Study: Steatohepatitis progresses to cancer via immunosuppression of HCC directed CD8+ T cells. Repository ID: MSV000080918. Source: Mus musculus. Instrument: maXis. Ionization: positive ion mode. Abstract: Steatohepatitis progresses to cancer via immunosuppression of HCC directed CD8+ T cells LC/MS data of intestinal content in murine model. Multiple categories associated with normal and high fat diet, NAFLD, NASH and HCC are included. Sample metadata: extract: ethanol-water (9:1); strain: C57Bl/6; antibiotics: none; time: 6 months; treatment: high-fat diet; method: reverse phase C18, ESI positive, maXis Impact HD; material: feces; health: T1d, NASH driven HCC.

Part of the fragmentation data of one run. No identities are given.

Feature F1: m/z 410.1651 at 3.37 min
84.0847|8.26
86.0937|5.55
116.0775|5.11
172.0195|6.76
193.0997|9.01
210.1385|5.26
257.0805|5.71
262.1079|6.30
313.1176|16.52
321.2115|5.40
325.1548|5.55
331.1935|6.16
374.0598|5.40
410.1691|100.00

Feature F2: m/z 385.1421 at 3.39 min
86.0986|8.57
116.0695|19.69
120.0814|9.12
124.0749|19.14
126.0538|5.38
148.0571|5.11
180.1013|100.00
181.1047|13.12
225.1219|7.66
245.1241|8.39
273.1234|20.42
303.1691|94.09
304.1746|13.31
383.2057|6.47

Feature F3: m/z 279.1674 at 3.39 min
86.0963|100.00
155.0624|13.00
157.0734|14.36
166.0885|32.74
169.1100|16.59
181.0693|20.63
186.0940|12.11
193.1057|14.79
214.1174|16.14
226.1317|14.36
241.1008|12.11
250.1113|13.00
251.0320|11.21
263.1328|14.36

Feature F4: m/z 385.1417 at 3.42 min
116.0725|7.13
120.0818|5.74
121.0876|4.50
124.0763|8.72
138.0893|2.45
162.0876|2.88
180.1010|82.71
181.1057|3.10
245.1256|4.06
273.1209|2.57
303.1691|100.00
304.1723|18.66
305.1845|4.65
383.2075|4.56

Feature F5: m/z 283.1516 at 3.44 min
129.0997|7.76
137.0608|16.32
164.0738|10.00
165.0907|13.46
177.0862|15.71
178.1001|28.56
189.1263|43.48
193.0819|17.75
219.1367|100.00
220.1407|7.96
226.1325|7.35
235.1316|8.16
261.0423|7.35
262.1670|7.96

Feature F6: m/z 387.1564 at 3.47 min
116.0711|3.59
120.0797|2.41
121.0865|2.50
124.0753|2.18
126.0918|2.41
138.0900|2.92
180.1013|100.00
181.1036|7.98
303.1701|18.16
304.1699|6.86
305.1839|26.46
306.1892|6.60
385.1366|2.65
385.1781|3.41

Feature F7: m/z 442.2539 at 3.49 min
116.0713|32.20
180.0939|7.04
193.0962|7.63
200.1258|30.62
201.1266|10.37
215.1374|56.93
216.1418|10.86
228.1220|40.60
229.1579|22.51
327.1904|100.00
328.1913|22.31
440.2421|7.93
440.2932|7.63
442.2534|14.77

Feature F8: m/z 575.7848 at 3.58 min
104.0545|12.65
120.0812|100.00
204.1307|13.62
217.1253|16.54
265.1508|28.47
315.1540|15.09
316.1642|13.38
387.1967|12.41
444.2101|26.03
461.5088|12.65
517.2397|19.95
573.3193|24.57
573.7880|16.54
575.7822|18.74

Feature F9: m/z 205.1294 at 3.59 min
163.0190|8.25
163.1157|4.90
164.9880|5.41
178.1197|5.67
182.0695|6.96
186.1223|6.45
195.0798|8.50
196.0773|7.99
205.1287|100.00

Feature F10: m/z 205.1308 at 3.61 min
137.0836|9.70
144.9909|5.66
163.9448|8.36
172.0673|10.51
178.1238|6.47
181.0841|9.97
182.0763|9.16
186.8542|4.31
193.0841|11.86
202.0834|5.93
203.0412|8.36
205.1282|100.00

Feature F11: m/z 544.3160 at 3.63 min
86.0981|25.76
104.0503|23.90
120.0799|19.73
129.1007|15.31
229.1510|100.00
233.8723|14.61
350.0887|11.83
360.1862|11.83
498.4992|24.83
502.8313|12.30
507.4638|13.45
507.4973|18.57
519.0102|14.38
544.3135|89.31

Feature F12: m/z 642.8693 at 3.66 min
130.0693|12.26
183.1460|12.26
211.1486|14.79
215.1423|12.89
229.1499|13.11
255.1461|13.32
272.1633|12.89
294.1827|13.53
312.1914|33.62
458.2563|11.63
639.3302|17.76
640.3104|15.22
641.3165|17.97
642.8715|100.00

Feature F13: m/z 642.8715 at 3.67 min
183.1472|5.40
212.0999|9.78
213.1216|4.93
272.1656|6.15
295.1394|5.49
296.1986|5.12
312.1879|6.33
317.1474|4.75
409.2058|4.56
634.3658|8.19
640.2943|4.84
640.3530|7.92
641.3329|9.59
642.8729|100.00

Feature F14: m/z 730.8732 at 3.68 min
86.0984|31.81
120.0803|38.82
215.1029|25.88
229.1572|21.68
283.1560|23.43
385.2195|52.44
665.3268|54.54
665.8229|34.96
699.3452|27.61
727.3743|28.66
727.4257|27.27
728.4098|22.03
729.0444|20.28
730.8790|100.00

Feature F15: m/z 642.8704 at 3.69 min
120.0802|13.62
181.0954|13.62
183.1455|14.78
187.1449|13.46
195.0770|22.17
254.1124|8.87
255.1427|16.09
272.1707|19.87
295.1354|10.51
313.1483|9.36
408.2225|9.03
639.3478|8.70
640.3199|10.51
642.8704|100.00

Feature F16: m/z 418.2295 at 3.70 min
116.0703|14.93
120.0789|22.63
144.8124|11.44
181.0857|10.70
188.1110|11.69
227.1128|13.93
235.1026|10.20
303.2192|8.95
321.1766|23.63
385.2365|13.43
415.9828|9.70
416.1686|15.42
416.2386|17.91
418.2337|100.00

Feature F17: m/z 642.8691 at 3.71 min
120.0795|5.04
183.1470|8.84
195.0734|6.56
211.1409|5.80
212.1037|8.84
235.0762|5.13
272.1714|6.46
279.1002|4.85
295.1494|6.08
322.1717|5.23
333.1701|5.42
349.2246|7.98
634.3633|6.18
642.8727|100.00

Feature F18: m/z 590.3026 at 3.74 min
86.0978|26.12
120.0817|13.17
121.0847|12.10
203.1241|15.55
213.1217|100.00
214.1224|10.37
215.1388|12.96
217.1305|9.72
231.1148|24.19
370.2400|11.44
378.1745|12.10
587.6465|12.74
588.3007|10.80
590.2986|88.57

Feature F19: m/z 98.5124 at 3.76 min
86.0063|14.90
87.3875|16.82
87.8167|5.29
95.0074|18.27
96.0105|12.50
98.5134|100.00

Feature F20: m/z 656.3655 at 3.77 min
120.0813|33.15
136.0734|14.64
169.0957|16.30
215.1423|13.26
217.1308|15.47
229.1510|17.68
233.1643|41.16
249.1545|13.81
261.1586|90.62
262.1660|15.47
283.1478|15.75
375.2456|16.03
537.3123|28.17
656.3682|100.00

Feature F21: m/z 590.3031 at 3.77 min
120.0803|13.44
159.0957|9.98
173.1346|11.71
187.1405|11.52
203.0676|7.29
213.0888|10.17
213.1229|95.80
215.1368|14.97
245.1257|12.67
284.1530|10.94
378.1816|12.09
510.2419|9.02
588.3150|26.49
590.3038|100.00

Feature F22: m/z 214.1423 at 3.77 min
81.0753|12.06
107.0863|9.73
109.1060|20.24
116.0474|14.39
116.0714|100.00
127.0082|16.35
137.0258|11.29
143.0457|12.06
143.9952|12.84
162.0786|9.73
182.0667|10.12
189.9635|11.29
191.0733|15.17
214.1406|80.57

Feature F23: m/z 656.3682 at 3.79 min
86.0972|17.65
120.0830|26.95
136.0746|18.63
171.1122|13.23
229.1525|19.60
233.1632|30.88
234.1333|19.85
283.1350|13.48
537.3041|19.60
615.3103|11.77
637.3096|13.48
653.3029|16.91
653.8428|17.15
656.3677|100.00

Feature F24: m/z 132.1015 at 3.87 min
86.0989|100.00
113.9668|11.74
118.0582|7.98
132.0998|93.21

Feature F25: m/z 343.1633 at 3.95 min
151.0874|8.25
157.1009|8.75
197.0811|8.75
202.1252|19.75
205.0877|11.00
207.1074|10.50
212.1650|13.24
215.1191|7.75
224.0948|8.50
257.0843|8.00
308.1976|9.00
325.1626|7.75
341.1422|11.00
343.1624|100.00

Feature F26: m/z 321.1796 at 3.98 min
108.0787|23.83
134.0575|27.56
136.0787|24.30
148.0750|39.72
150.0889|31.30
166.0829|31.30
178.0906|26.17
194.0815|21.03
196.0969|23.36
197.0946|24.30
293.1900|27.10
302.1561|24.77
303.1673|100.00
319.1658|37.84

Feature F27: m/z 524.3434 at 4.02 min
115.0894|24.12
116.0727|20.18
133.0882|21.92
169.1282|43.85
180.0995|24.12
197.1252|23.68
215.1457|27.20
310.2139|22.80
312.1931|29.39
381.2842|22.36
390.2305|22.80
409.2834|44.73
521.9136|24.12
524.3365|100.00

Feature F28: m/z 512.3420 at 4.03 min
86.0989|13.49
120.0819|16.99
136.0735|11.38
143.1167|25.05
227.1371|7.53
229.1532|100.00
230.1510|20.50
235.1081|8.06
270.1075|9.11
337.2544|8.93
396.2078|8.06
476.2480|8.23
480.2769|22.24
512.3469|21.19

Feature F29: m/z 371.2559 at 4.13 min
115.0983|17.76
161.1019|17.29
171.1187|22.42
205.1209|21.50
220.1210|17.29
263.2400|17.29
291.1920|17.29
303.9784|17.76
305.1422|17.76
339.2198|18.23
353.2440|28.98
369.1629|37.38
369.2216|100.00
371.2510|57.96

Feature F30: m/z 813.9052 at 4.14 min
177.1025|11.83
187.1042|15.22
187.9365|11.11
212.1058|19.57
435.1485|12.56
452.2997|13.05
454.2196|11.35
679.0014|13.77
692.3259|13.05
761.8914|17.40
805.4163|30.44
806.4304|18.84
811.4166|15.70
813.9008|100.00

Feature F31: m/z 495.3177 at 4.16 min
126.0182|4.80
136.0768|4.15
159.1154|4.47
184.0698|7.15
207.1952|4.64
213.1226|100.00
305.1574|7.56
312.1951|11.63
462.2699|4.71
477.3314|5.04
480.2749|9.27
493.2452|5.29
493.3049|5.85
493.7563|4.80

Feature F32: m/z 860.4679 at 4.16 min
132.0816|10.36
159.0912|41.72
229.0914|10.36
233.1645|23.67
244.1622|32.84
250.1180|11.39
260.1043|12.43
294.1756|12.43
447.2416|18.93
464.1852|11.24
517.2985|10.36
555.3506|12.87
857.4414|10.50
860.4680|100.00

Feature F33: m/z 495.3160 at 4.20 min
116.0716|8.13
141.1038|6.74
156.1451|11.59
174.0348|6.92
184.0691|14.71
184.1304|16.96
187.1108|7.44
195.0864|7.09
213.1226|100.00
214.1231|6.74
225.1887|6.92
312.1927|16.43
344.1101|7.61
345.1402|6.92

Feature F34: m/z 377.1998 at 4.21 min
99.0827|23.23
135.0778|20.86
147.1165|18.12
161.1349|45.26
179.1488|17.71
189.1129|43.70
245.1375|44.09
277.2149|100.00
295.2264|58.25
296.2232|33.47
355.2015|19.69
357.2415|18.51
375.1904|16.54
375.2402|18.12

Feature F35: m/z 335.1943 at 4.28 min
147.1159|14.01
175.0686|9.50
175.1187|8.07
205.1743|7.60
223.1263|8.31
229.1947|7.60
238.1453|7.60
249.0922|8.31
276.1532|8.55
289.2140|13.54
321.6543|8.07
325.1492|10.93
333.6556|10.21
335.1958|100.00

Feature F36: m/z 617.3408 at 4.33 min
175.1135|15.15
190.0804|16.50
202.0833|13.46
203.1400|14.82
248.1650|16.16
249.1529|14.82
339.2557|17.18
483.3696|15.15
501.3714|17.85
519.3774|100.00
520.2843|15.15
520.3773|21.89
614.2355|18.86
615.3147|16.16

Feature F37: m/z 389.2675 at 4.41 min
95.0868|8.87
157.0999|7.01
197.1306|7.04
225.1640|7.37
253.1912|5.67
335.2349|16.11
353.2469|62.50
354.2487|13.72
355.2590|5.22
369.2408|5.02
371.2557|100.00
372.2603|22.11
387.2523|10.04
389.2652|62.89

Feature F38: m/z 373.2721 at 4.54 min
119.0842|13.42
147.1181|25.49
157.1015|15.91
171.1165|16.86
185.1321|16.66
209.1323|12.65
245.1537|10.35
247.1605|10.73
353.2454|63.96
354.2454|11.30
355.2621|93.70
356.2690|22.99
371.2589|57.28
373.2697|100.00

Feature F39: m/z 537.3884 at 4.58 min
86.0955|27.66
122.0684|13.83
132.1012|17.92
147.0984|15.10
286.1866|16.04
483.3591|16.98
484.2968|15.10
501.3669|15.10
502.3174|23.90
507.4915|14.47
518.2984|17.30
519.3688|17.92
535.2839|16.04
537.3931|100.00

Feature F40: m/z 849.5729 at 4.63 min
255.1732|16.33
335.2323|22.29
353.2489|81.45
354.2523|36.87
369.2391|17.22
371.2567|91.60
372.2641|37.96
389.2688|100.00
390.2702|14.79
407.2963|15.23
430.2339|14.79
807.9954|22.74
831.5696|31.35
849.5624|29.15

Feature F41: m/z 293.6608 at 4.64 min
95.0883|36.55
167.0351|26.20
173.0824|33.11
191.1023|67.58
194.0736|27.59
214.1204|33.11
223.1162|87.60
232.1198|95.85
253.1328|100.00
253.1988|27.59
255.2150|33.11
260.1354|28.27
262.1573|30.35
277.2174|34.47

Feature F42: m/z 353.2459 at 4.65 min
96.0934|14.07
124.0761|12.63
129.0666|12.27
157.0998|15.88
167.1505|13.35
169.0985|14.07
171.1210|19.86
187.1145|11.19
213.1744|17.69
243.1807|14.44
336.2489|11.19
351.1815|20.58
351.2209|11.19
353.2450|100.00

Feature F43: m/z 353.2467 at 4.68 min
83.0474|21.23
119.0861|34.94
135.1182|21.92
171.1194|34.94
183.1122|36.30
193.1348|21.23
217.1249|25.34
255.2048|23.97
289.2221|22.61
328.0543|21.92
335.2426|30.81
336.1917|23.29
351.1744|35.62
353.2420|100.00

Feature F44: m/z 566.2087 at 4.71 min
373.2700|5.16
409.2102|7.69
427.2165|43.31
428.2201|5.63
445.2249|68.90
446.2257|14.90
447.2366|7.98
463.2304|15.14
525.1813|24.94
526.1895|5.52
543.1925|100.00
544.1996|27.51
545.2000|12.27
563.2117|6.87

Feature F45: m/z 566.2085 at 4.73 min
409.2010|13.89
427.2150|18.88
428.2151|4.51
445.2257|55.27
446.2324|12.52
447.2444|4.51
463.2361|12.28
525.1801|11.60
526.1837|6.52
528.2028|3.58
543.1935|100.00
544.1959|11.43
545.1960|6.92
563.2250|5.15

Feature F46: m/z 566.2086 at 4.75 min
393.2101|17.29
411.2225|42.97
412.2211|14.55
427.2196|21.34
429.2287|21.07
445.2266|31.27
447.2404|32.25
509.1923|18.47
525.1840|17.92
527.1979|55.13
543.1916|65.09
544.1940|14.34
545.2077|100.00
546.2114|25.61

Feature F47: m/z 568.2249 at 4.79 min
393.2109|19.79
394.2132|5.94
411.2193|43.33
412.2194|15.77
429.2317|35.84
430.2327|11.84
447.2404|21.63
491.1776|6.94
509.1833|6.14
527.1984|59.47
528.1999|10.88
543.1924|6.90
545.2063|100.00
546.2081|24.44

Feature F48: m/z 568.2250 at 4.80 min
393.2126|13.11
411.2202|43.99
412.2238|11.85
429.2278|26.10
430.2339|5.72
447.2401|29.74
448.2468|7.72
465.2486|9.05
509.1879|11.47
527.1982|58.45
528.1999|9.82
545.2084|100.00
546.2094|19.02
547.1990|8.01

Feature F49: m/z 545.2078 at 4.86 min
301.2840|18.57
355.2620|70.36
373.2814|30.30
386.2821|15.97
393.2136|23.78
410.1851|17.92
411.2214|56.01
429.2384|27.69
430.2986|17.26
447.2341|25.42
448.2373|16.94
527.1898|85.64
543.1802|15.97
545.2131|100.00

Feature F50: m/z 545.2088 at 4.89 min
355.2700|18.99
373.2716|19.58
394.2135|21.96
409.1780|17.50
411.2144|23.74
429.2272|33.84
429.3007|60.84
430.2309|16.92
430.3019|17.21
447.2394|32.64
465.2488|25.51
527.1944|30.27
543.1739|24.63
545.2065|100.00

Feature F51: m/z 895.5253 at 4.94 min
335.2358|10.78
353.2458|33.28
355.2620|94.19
356.2640|17.54
371.2533|23.79
372.2616|9.85
373.2741|100.00
374.2802|26.25
387.2497|12.44
389.2669|26.73
391.2844|11.00
407.2756|38.31
408.2783|12.37
797.5541|11.79

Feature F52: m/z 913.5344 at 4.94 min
353.2468|53.27
354.2489|25.00
355.2640|75.29
356.2650|24.45
371.2582|100.00
372.2600|32.35
373.2735|94.97
374.2778|22.42
389.2682|76.76
391.2823|21.19
407.2803|83.15
413.2679|26.49
425.2819|15.36
815.5763|19.70

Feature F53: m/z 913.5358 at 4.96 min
335.2355|24.66
353.2429|57.76
354.2480|18.84
355.2606|93.65
371.2560|100.00
372.2565|29.79
373.2711|84.77
374.2747|23.27
389.2676|71.88
407.2797|73.00
408.2862|14.95
424.2877|15.52
815.5645|22.72
816.5617|15.23

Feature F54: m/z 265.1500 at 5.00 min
107.0862|22.13
147.1155|13.32
154.0706|14.34
168.0803|10.86
174.1044|14.76
176.0811|16.19
206.1099|26.86
215.1174|66.60
224.1226|41.80
233.1293|100.00
242.1339|30.74
251.1405|14.55
254.1454|47.53
263.1558|22.34

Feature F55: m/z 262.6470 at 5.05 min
79.0580|37.18
95.0883|33.89
146.0851|29.76
160.0876|31.40
169.0778|52.05
170.0773|43.80
178.1029|32.23
206.1194|33.06
215.1195|56.20
224.1224|67.77
229.0880|46.29
233.1241|100.00
242.1407|32.23
259.1299|27.27

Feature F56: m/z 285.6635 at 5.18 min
161.1301|13.75
206.1171|18.91
215.1196|64.84
217.1146|13.12
224.1233|75.93
225.1235|16.72
233.1294|100.00
242.1323|63.28
251.1394|47.34
254.1452|17.35
260.1425|94.24
272.1549|93.12
274.1521|24.06
283.1595|20.47

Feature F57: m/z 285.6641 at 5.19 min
119.0864|11.96
159.1178|12.73
206.1143|20.53
215.1201|47.85
224.1240|100.00
233.1290|48.63
242.1348|34.91
251.1412|44.34
260.1448|63.33
263.1510|18.99
269.1509|11.30
272.1546|53.56
274.1581|30.83
283.1618|13.72

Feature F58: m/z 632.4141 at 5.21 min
159.1151|19.08
235.1712|14.65
355.2624|35.77
356.2701|18.23
373.2696|30.49
393.2180|9.03
411.2181|18.40
412.2228|14.14
429.2328|39.36
430.2312|17.37
447.2439|77.15
465.2484|20.28
614.4017|17.21
632.4203|100.00

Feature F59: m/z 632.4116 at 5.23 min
147.1186|7.53
181.1204|6.43
355.2623|31.71
356.2666|6.60
373.2747|25.46
374.2826|15.73
391.2872|6.35
419.7657|7.02
429.2274|9.31
431.2658|7.45
447.2397|39.60
465.2524|13.71
466.2556|6.51
632.4157|100.00

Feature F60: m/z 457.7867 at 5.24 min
121.0540|12.67
145.0980|14.04
330.6533|12.33
334.2560|20.89
355.2590|32.89
362.2307|100.00
363.2389|28.42
408.2312|45.56
418.2431|14.04
427.1936|21.57
440.7979|24.66
447.2434|36.30
455.2348|14.38
456.2400|48.97

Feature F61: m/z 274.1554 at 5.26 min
127.1265|20.89
197.1550|20.25
209.1191|42.41
215.1185|55.71
223.1076|36.72
224.1255|74.07
233.1327|48.73
235.1015|28.49
242.1359|100.00
251.1400|84.81
262.1383|32.91
263.1505|39.23
272.1536|73.44
274.1578|48.10

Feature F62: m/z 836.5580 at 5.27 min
353.2454|5.94
355.2616|30.96
356.2662|10.31
373.2711|23.23
426.3206|10.56
429.2592|13.57
431.2773|100.00
432.2813|21.92
447.2357|10.64
465.2496|13.65
632.4182|19.68
632.9164|22.09
633.4176|11.67
836.5560|21.95

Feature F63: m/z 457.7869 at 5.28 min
124.0845|18.38
353.2439|20.18
362.2318|48.88
392.2480|19.29
409.1768|18.38
409.2398|32.28
411.2114|26.46
418.2397|29.15
419.2562|22.88
438.2258|43.51
440.8030|41.70
446.9314|19.29
456.1848|18.38
456.2447|100.00

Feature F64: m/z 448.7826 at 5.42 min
145.1035|9.22
337.2531|10.06
356.2581|8.98
427.7614|10.66
428.2677|9.46
429.2314|36.52
430.2340|15.81
436.2618|16.05
437.2764|44.92
437.7707|16.05
438.2727|10.78
446.2785|100.00
446.7812|55.57
447.2401|63.57

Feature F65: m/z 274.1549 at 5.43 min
131.9731|26.10
196.1021|14.78
212.0890|19.42
214.0967|11.88
215.1172|28.12
223.1010|17.40
224.1230|20.87
233.1286|69.58
245.1485|11.88
255.1552|16.52
260.1371|12.18
263.1500|100.00
272.1501|54.49
274.1560|19.13

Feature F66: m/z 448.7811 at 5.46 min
355.2610|16.98
401.2475|7.45
410.2527|14.98
419.2631|19.90
419.7685|10.37
428.2692|20.81
429.2317|14.59
430.2299|9.75
437.2729|57.62
437.7780|29.81
446.2781|100.00
446.7821|42.02
447.2434|39.62
448.7765|10.14

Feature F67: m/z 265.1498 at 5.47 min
81.0723|31.86
105.0684|20.32
133.0168|13.94
161.1331|15.14
199.8188|13.15
204.1080|13.15
209.1160|13.94
224.1251|47.02
233.1263|33.86
237.1362|13.15
242.1354|100.00
254.1430|14.75
260.1415|13.94
263.1479|64.55

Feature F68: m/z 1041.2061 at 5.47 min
355.2623|25.49
356.2636|10.71
373.2742|13.06
429.2379|8.76
447.2415|17.83
632.4116|98.49
632.9146|100.00
633.4119|28.54
633.9210|16.63
836.5580|49.68
837.0605|57.13
837.5622|34.38
838.0596|20.73
855.5338|17.15

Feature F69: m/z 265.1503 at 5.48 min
197.1112|18.26
206.1143|21.01
215.1174|62.55
223.1130|36.52
224.1242|55.71
233.1313|100.00
234.1341|18.26
235.1198|22.38
241.1295|26.03
242.1327|36.08
251.1404|18.73
254.1447|28.76
260.1495|18.26
262.8824|19.63

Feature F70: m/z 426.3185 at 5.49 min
159.1173|18.57
161.1328|19.29
211.1485|24.65
247.1704|20.00
301.2151|18.93
353.2455|24.65
355.2638|62.16
356.2625|29.30
371.2495|23.22
373.2703|100.00
389.2686|26.78
391.2766|29.64
409.2758|26.07
426.3168|67.48

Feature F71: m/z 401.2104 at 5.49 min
145.0630|19.54
147.1173|10.77
155.1406|15.87
220.2042|11.90
222.1864|32.30
223.1719|23.23
241.1935|13.88
280.1758|62.06
308.1671|100.00
309.1685|14.45
351.2478|13.88
378.7649|9.63
383.1975|41.36
401.2135|78.17

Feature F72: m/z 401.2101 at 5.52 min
95.0539|11.22
139.0305|11.22
143.0914|11.49
145.0602|16.46
196.1204|11.49
222.1828|40.21
280.1681|20.89
308.1668|100.00
310.1661|11.22
324.1727|12.01
341.2637|14.10
369.2635|13.05
383.1936|34.99
401.2063|66.06

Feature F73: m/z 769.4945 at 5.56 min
81.0702|4.41
137.1325|8.10
209.1553|3.13
277.2207|4.14
279.2310|100.00
280.2347|10.28
337.2526|3.69
355.2635|16.59
373.2737|22.40
374.2672|3.52
389.2696|4.14
391.2829|7.32
405.2554|4.14
407.2751|4.36

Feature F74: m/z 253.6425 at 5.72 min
175.0237|67.09
182.1127|50.00
183.0795|69.53
185.1370|39.01
188.1056|40.23
189.1104|60.99
206.1127|71.97
215.1185|100.00
216.1154|43.90
223.7928|36.60
224.1278|82.91
233.1305|68.31
234.1333|71.97
242.1311|91.46

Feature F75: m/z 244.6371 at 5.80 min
93.0715|5.55
136.0488|5.07
169.0711|12.24
170.0791|8.80
179.0869|5.45
191.1012|4.97
197.1049|7.26
203.0579|6.12
206.1095|7.36
215.1190|12.90
224.1232|51.12
233.1298|82.23
234.1327|6.60
242.1338|100.00

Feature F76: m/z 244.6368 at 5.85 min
105.0682|8.50
131.0880|10.73
145.1044|9.11
170.0715|12.15
187.1463|8.30
206.1120|20.85
215.1170|42.11
219.0733|8.30
224.1245|100.00
226.1239|9.52
233.1295|50.59
241.1279|9.31
242.1358|75.49
243.1357|15.59

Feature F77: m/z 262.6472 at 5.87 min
144.0716|9.70
170.0546|8.46
176.0775|8.21
181.0826|7.46
197.1016|8.21
216.1000|8.21
223.1151|7.96
224.1203|35.57
233.1288|55.47
241.1185|10.94
242.1357|100.00
244.8482|8.95
255.2167|7.96
261.1293|18.16

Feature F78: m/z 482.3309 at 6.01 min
75.0273|13.07
92.0532|10.19
199.1461|9.64
209.1305|13.72
227.1391|7.42
319.2387|13.07
337.2554|34.94
353.1979|7.51
428.2970|100.00
429.2975|24.46
446.3030|62.74
447.3127|17.42
464.3179|51.27
482.3300|69.04

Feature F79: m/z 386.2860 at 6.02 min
99.0444|20.95
109.0995|12.70
123.1164|18.73
149.1216|13.65
150.0931|13.33
204.1083|13.96
205.1592|16.50
351.1717|12.38
353.2416|17.77
368.2391|13.65
369.2420|13.65
370.2499|14.92
371.2580|16.50
386.2910|100.00

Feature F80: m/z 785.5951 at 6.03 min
123.1182|4.70
135.1181|5.78
147.1187|4.46
229.1935|4.04
357.2765|100.00
358.2833|25.49
359.2830|5.69
373.2721|9.16
375.2840|11.88
389.2684|7.01
391.2924|7.01
392.3113|4.62
541.7919|4.04
783.5383|3.88

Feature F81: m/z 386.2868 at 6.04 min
81.0750|14.95
107.0867|20.51
133.0989|15.38
135.1159|17.09
145.0988|18.80
159.1130|17.52
255.0119|14.95
317.2267|14.95
325.2544|14.95
335.2380|15.81
353.2477|60.69
369.2449|25.63
371.2581|65.38
386.2886|100.00

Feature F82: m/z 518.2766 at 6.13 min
129.0536|7.85
395.2256|11.71
413.2366|38.28
431.2421|40.62
449.2551|46.56
450.2558|18.18
465.2548|10.61
467.2623|37.33
468.2734|14.05
495.2624|100.00
497.2544|7.44
497.2996|7.44
515.2894|10.88
515.3667|8.54

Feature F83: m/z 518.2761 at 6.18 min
260.1580|14.36
355.2120|11.54
413.2330|16.66
414.2406|14.36
431.2506|54.10
449.2596|48.71
450.2644|19.23
466.2502|12.56
467.2667|34.11
468.3486|18.20
492.3648|12.30
493.2444|13.33
495.2635|100.00
496.2594|16.15

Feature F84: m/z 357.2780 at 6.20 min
93.0707|8.33
95.0858|9.44
119.0872|9.72
147.1131|11.94
161.1294|23.06
162.1306|9.72
195.1356|12.50
221.1547|9.72
226.2490|9.17
231.0624|9.44
234.1084|9.17
337.1866|9.72
355.2555|18.05
357.2786|100.00

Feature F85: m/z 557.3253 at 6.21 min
85.0295|16.13
130.0869|6.14
164.0396|3.69
168.0356|3.84
203.1093|4.53
242.1356|4.61
277.2190|4.68
293.1996|4.53
335.2203|10.06
413.2528|3.84
429.2395|4.61
523.2979|7.07
537.3097|3.76
557.3269|100.00

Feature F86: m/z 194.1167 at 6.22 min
120.0807|7.29
135.0419|29.79
136.0477|9.12
148.0732|5.77
159.0021|8.21
164.9863|7.90
168.0238|5.47
172.9578|4.86
194.1151|100.00

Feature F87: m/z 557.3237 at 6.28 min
145.0630|8.02
163.0050|8.73
214.2011|8.49
215.1281|8.02
260.1183|8.73
279.2348|24.29
335.2276|10.61
449.2490|12.26
495.2592|8.73
521.3433|12.26
554.3274|12.73
554.3655|9.91
555.3456|9.20
557.3224|100.00

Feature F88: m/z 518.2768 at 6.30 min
353.2485|7.92
371.2530|11.02
373.2848|11.55
395.2254|10.69
413.2316|45.46
414.2419|16.80
431.2426|58.74
432.2489|11.77
449.2597|33.15
450.2672|11.23
467.2661|57.96
495.2602|100.00
496.2629|33.59
513.2746|10.16

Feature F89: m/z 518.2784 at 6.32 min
355.2623|10.76
371.2528|6.65
413.2331|54.54
431.2442|51.86
432.2515|10.76
449.2581|39.55
450.2605|13.90
467.2678|53.08
469.2704|6.29
495.2603|100.00
496.2644|25.27
513.2784|8.10
514.2787|8.70
515.3475|9.55

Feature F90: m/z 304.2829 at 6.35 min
123.0448|39.12
147.1143|56.50
151.0710|42.04
167.1100|42.04
212.0085|69.53
217.0321|34.77
222.2230|33.32
230.0861|47.82
253.1411|37.68
267.2762|43.46
268.2638|100.00
272.2118|40.57
279.7580|52.18
287.1619|34.77

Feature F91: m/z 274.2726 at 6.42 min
81.0687|10.53
158.0443|10.53
211.1354|13.16
213.1397|14.66
224.1273|31.57
226.2545|10.53
226.8360|14.66
240.0999|10.15
241.1263|14.66
245.1397|22.18
252.2054|11.28
254.1397|10.53
256.2621|31.96
274.2756|100.00
